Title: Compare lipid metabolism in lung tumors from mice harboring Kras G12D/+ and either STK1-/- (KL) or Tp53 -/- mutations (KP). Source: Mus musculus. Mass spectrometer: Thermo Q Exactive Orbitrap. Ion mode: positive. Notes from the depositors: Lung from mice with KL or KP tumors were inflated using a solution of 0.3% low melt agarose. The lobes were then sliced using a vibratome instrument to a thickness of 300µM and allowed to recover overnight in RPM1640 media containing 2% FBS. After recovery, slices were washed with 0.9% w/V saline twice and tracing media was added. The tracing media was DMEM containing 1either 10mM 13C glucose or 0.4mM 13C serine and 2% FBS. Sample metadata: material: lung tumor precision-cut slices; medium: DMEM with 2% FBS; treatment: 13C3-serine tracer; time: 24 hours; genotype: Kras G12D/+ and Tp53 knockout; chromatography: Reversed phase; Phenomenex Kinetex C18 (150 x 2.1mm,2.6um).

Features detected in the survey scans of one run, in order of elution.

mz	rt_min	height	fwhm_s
857.778	17.68	1.3e6	13
1202.334	17.68	1.1e6	9
840.764	17.68	6.2e5	8
668.634	17.69	4.4e6	13
688.696	17.69	1.9e6	9
800.712	17.69	1.0e6	13
973.724	17.69	1.0e6	10
941.699	17.70	4.9e6	15
706.707	17.70	3.0e6	8
1203.335	17.70	1.4e6	9
670.640	17.70	6.9e5	11
962.791	17.71	2.7e6	14
673.589	17.71	2.2e6	10
825.694	17.71	9.2e5	10
849.694	17.72	1.8e6	12
950.780	17.73	2.0e6	12
905.757	17.73	7.6e5	14
674.592	17.74	9.8e5	11
813.685	17.85	1.5e6	9
758.570	17.85	1.3e6	14
706.539	17.86	2.3e6	7
732.555	17.86	1.8e6	14
703.576	17.86	1.2e6	12
815.701	17.86	1.1e6	9
834.526	17.98	1.3e6	19
793.570	17.99	1.9e6	18
837.549	17.99	1.6e6	16
816.557	17.99	7.0e5	16
605.551	17.99	6.5e5	18
810.528	17.99	6.5e5	18
788.545	18.00	2.7e6	16
762.529	18.00	1.3e6	17
840.575	18.00	7.7e5	16
836.545	18.01	2.4e6	16
838.558	18.01	7.0e5	15
815.554	18.02	1.8e6	17
874.654	18.02	9.0e5	51
839.555	18.04	1.5e6	17
763.533	18.04	6.4e5	17
